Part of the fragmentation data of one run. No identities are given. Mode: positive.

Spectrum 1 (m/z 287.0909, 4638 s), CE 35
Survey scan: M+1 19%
++++ (60-100%): 202.9916 | + (0-5%): 201.0154 202.0136

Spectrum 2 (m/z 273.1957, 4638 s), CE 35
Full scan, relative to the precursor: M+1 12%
++++ (60-100%): 144.0251 161.0732 | +++ (25-60%): 256.1615

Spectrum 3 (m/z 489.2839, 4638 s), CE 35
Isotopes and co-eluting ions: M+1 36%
++++ (60-100%): 325.2932 | +++ (25-60%): 471.4163 | ++ (5-25%): 147.0719 215.1925 221.1083 233.2109 251.1497 269.1897 289.2025 | + (0-5%): 307.3036

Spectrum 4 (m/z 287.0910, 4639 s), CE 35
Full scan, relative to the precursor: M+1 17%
++++ (60-100%): 202.9583 | + (0-5%): 200.9969

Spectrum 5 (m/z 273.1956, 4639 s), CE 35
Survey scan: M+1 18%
++++ (60-100%): 144.0424 160.9986 | +++ (25-60%): 256.1454

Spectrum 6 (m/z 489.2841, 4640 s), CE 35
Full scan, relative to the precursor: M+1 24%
++++ (60-100%): 325.2206 | +++ (25-60%): 251.2664 471.3625 | ++ (5-25%): 147.0476 215.1250 221.0230 233.1021 269.1860 289.2639 | + (0-5%): 307.2787

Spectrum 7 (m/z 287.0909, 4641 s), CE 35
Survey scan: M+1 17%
++++ (60-100%): 202.9610 | + (0-5%): 200.9824

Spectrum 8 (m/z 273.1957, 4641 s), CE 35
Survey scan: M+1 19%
++++ (60-100%): 144.0191 161.0710 | +++ (25-60%): 256.1348

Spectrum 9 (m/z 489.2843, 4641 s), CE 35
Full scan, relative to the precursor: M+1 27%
++++ (60-100%): 325.3308 | +++ (25-60%): 251.2737 471.2837 | ++ (5-25%): 147.0400 215.1536 221.0520 233.2021 269.2578 289.2730 | + (0-5%): 307.2424

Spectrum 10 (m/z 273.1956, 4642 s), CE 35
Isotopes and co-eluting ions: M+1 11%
++++ (60-100%): 144.0515 161.0526 | +++ (25-60%): 256.1614

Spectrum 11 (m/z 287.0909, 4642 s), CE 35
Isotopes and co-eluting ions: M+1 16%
++++ (60-100%): 202.9835 | + (0-5%): 200.9915

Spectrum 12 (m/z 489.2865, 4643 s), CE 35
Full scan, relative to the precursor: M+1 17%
++++ (60-100%): 325.2516 | +++ (25-60%): 251.1491 471.3906 | ++ (5-25%): 146.9754 215.0813 221.1271 233.2143 289.3029 307.2582 | + (0-5%): 269.1888

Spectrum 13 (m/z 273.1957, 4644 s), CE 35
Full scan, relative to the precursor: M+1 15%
++++ (60-100%): 144.0176 161.0609 | +++ (25-60%): 256.1768

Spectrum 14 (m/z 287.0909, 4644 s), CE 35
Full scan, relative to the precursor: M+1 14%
++++ (60-100%): 203.0415 | ++ (5-25%): 202.0410 | + (0-5%): 200.9658

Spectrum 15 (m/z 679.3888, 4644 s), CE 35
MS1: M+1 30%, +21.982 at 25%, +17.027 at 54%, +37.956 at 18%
++++ (60-100%): 661.2403 | +++ (25-60%): 367.3016 386.2363 507.4260 534.4319 545.3371 617.5301 643.3795 | ++ (5-25%): 366.3658 453.3832

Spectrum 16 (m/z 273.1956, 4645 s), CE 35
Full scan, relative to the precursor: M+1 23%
++++ (60-100%): 144.0188 161.0146 | +++ (25-60%): 256.2248

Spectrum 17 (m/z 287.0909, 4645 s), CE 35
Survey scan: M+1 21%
++++ (60-100%): 203.0011 | ++ (5-25%): 202.1559 | + (0-5%): 201.0442 215.0877

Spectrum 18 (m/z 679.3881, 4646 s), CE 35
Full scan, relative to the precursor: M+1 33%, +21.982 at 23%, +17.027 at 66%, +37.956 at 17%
++++ (60-100%): 367.1970 385.4259 660.8076 661.5599 | +++ (25-60%): 386.3544 545.4672 549.4318 561.9497 647.4581 670.3696

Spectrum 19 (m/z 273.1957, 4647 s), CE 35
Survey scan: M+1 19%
++++ (60-100%): 144.0469 160.9974 | +++ (25-60%): 256.2933

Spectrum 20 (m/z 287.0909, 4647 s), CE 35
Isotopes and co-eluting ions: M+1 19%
++++ (60-100%): 203.0210 | ++ (5-25%): 202.1494 | + (0-5%): 201.0345

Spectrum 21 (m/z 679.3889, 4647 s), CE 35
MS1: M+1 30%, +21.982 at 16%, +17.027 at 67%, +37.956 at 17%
++++ (60-100%): 661.1165 | +++ (25-60%): 385.2210 534.5313 670.5720 | ++ (5-25%): 349.3006 367.3120 386.2867 506.5212 533.3655 545.2742

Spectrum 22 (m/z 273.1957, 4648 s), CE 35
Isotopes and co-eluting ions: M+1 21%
++++ (60-100%): 144.0073 160.9644 | +++ (25-60%): 256.1309

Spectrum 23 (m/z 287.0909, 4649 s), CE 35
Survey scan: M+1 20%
++++ (60-100%): 203.0287 | ++ (5-25%): 202.1618 | + (0-5%): 201.0074

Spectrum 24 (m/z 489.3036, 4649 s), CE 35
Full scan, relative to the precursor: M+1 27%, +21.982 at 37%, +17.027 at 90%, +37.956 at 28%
++++ (60-100%): 325.2791 | +++ (25-60%): 471.3744 | ++ (5-25%): 147.0469 215.2289 221.1077 233.1588 251.2782 269.0788 289.3205 307.2086

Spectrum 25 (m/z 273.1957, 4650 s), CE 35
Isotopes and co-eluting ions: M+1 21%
++++ (60-100%): 144.0194 161.0670 | +++ (25-60%): 256.2459

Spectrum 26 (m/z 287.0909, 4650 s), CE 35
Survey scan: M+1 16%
++++ (60-100%): 203.0035 | + (0-5%): 200.9900

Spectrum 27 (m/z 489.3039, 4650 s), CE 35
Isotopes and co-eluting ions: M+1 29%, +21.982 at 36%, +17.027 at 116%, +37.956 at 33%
++++ (60-100%): 325.3468 | +++ (25-60%): 251.1807 471.3630 | ++ (5-25%): 147.0179 215.1935 221.1478 233.2690 269.1131 359.3131 | + (0-5%): 307.2593

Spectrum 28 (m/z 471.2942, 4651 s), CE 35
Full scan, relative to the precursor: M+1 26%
++++ (60-100%): 309.3174 | +++ (25-60%): 417.3706 435.3281 453.2532 | ++ (5-25%): 217.1299 235.1147 325.2954 343.2809 361.2516 430.1732

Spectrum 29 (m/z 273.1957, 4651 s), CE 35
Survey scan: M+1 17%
++++ (60-100%): 144.0395 161.0821 | +++ (25-60%): 256.2201

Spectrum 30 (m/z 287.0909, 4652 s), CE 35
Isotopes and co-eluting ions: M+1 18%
++++ (60-100%): 203.0361 | + (0-5%): 201.0323 202.1503

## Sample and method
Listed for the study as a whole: Petroselinum crispum, blank sample
MS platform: LTQ-FT (Thermo Fisher Scientific)
Sample: organism: Petroselinum crispum; treatment: cultivation shelf grown; tissue: shoot; cultivar: Paramount
Title: LC-MS analysis of parsley
